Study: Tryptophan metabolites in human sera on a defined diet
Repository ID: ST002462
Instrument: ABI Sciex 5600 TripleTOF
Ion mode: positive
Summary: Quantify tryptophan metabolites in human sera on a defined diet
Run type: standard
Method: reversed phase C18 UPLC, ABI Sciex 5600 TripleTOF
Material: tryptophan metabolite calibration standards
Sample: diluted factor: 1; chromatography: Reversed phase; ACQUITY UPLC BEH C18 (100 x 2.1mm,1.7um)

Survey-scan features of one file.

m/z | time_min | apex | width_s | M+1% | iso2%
234.891 | 19.63 | 1.3e2 | 16 | - | -
95.961 | 19.63 | 1.1e2 | 28 | - | -
166.976 | 19.63 | 8.6e1 | 28 | - | -
271.292 | 19.63 | 7.3e1 | 21 | - | -
248.961 | 19.63 | 7.1e1 | 14 | - | -
120.979 | 19.63 | 6.5e1 | 23 | - | -
134.085 | 19.63 | 6.5e1 | 18 | - | -
153.071 | 19.63 | 5.9e1 | 30 | - | -
124.051 | 19.63 | 5.5e1 | 23 | - | -
72.086 | 19.63 | 4.8e1 | 28 | - | -
100.120 | 19.63 | 4.0e1 | 21 | - | -
146.948 | 19.67 | 2.2e2 | 23 | - | -
81.944 | 19.67 | 2.2e2 | 32 | - | -
163.094 | 19.67 | 2.0e2 | 18 | - | -
193.051 | 19.67 | 1.8e2 | 18 | - | -
155.099 | 19.67 | 1.8e2 | 9 | - | -
158.481 | 19.67 | 1.7e2 | 21 | - | -
217.183 | 19.67 | 1.7e2 | 14 | - | -
96.670 | 19.67 | 1.7e2 | 25 | - | -
127.470 | 19.67 | 1.6e2 | 14 | - | -
144.080 | 19.67 | 1.6e2 | 18 | - | -
104.967 | 19.67 | 1.6e2 | 18 | - | -
145.981 | 19.67 | 1.6e2 | 11 | - | -
123.065 | 19.67 | 1.6e2 | 34 | - | -
140.976 | 19.67 | 1.5e2 | 39 | - | -
119.040 | 19.67 | 1.4e2 | 21 | - | -
214.921 | 19.67 | 1.3e2 | 18 | - | -
213.174 | 19.67 | 1.3e2 | 28 | - | -
98.457 | 19.67 | 1.2e2 | 18 | - | -
355.157 | 19.67 | 1.2e2 | 34 | - | -
113.951 | 19.67 | 1.2e2 | 18 | - | -
243.915 | 19.67 | 1.2e2 | 39 | - | -
197.028 | 19.67 | 1.1e2 | 11 | - | -
144.937 | 19.67 | 1.1e2 | 23 | - | -
91.951 | 19.67 | 1.1e2 | 18 | - | -
119.100 | 19.67 | 1.0e2 | 9 | - | -
321.935 | 19.67 | 9.0e1 | 7 | - | -
93.078 | 19.67 | 8.7e1 | 60 | - | -
197.982 | 19.67 | 8.5e1 | 9 | - | -
98.991 | 19.67 | 8.0e1 | 18 | - | -
122.031 | 19.67 | 7.8e1 | 30 | - | -
89.515 | 19.67 | 7.6e1 | 21 | - | -
189.981 | 19.67 | 6.9e1 | 18 | - | -
206.111 | 19.67 | 6.5e1 | 18 | - | -
172.011 | 19.70 | 2.0e2 | 34 | - | -
182.006 | 19.70 | 9.7e1 | 25 | - | -
70.947 | 19.70 | 8.2e1 | 25 | - | -
275.041 | 19.70 | 7.1e1 | 21 | - | -
88.988 | 19.70 | 5.8e1 | 21 | - | -
90.910 | 19.70 | 5.7e1 | 23 | - | -
135.940 | 19.74 | 1.4e2 | 46 | - | -
144.995 | 19.74 | 1.1e2 | 23 | - | -
146.996 | 19.74 | 5.3e1 | 28 | - | -
188.960 | 19.78 | 7.3e1 | 18 | - | -
185.004 | 19.78 | 5.8e1 | 16 | - | -
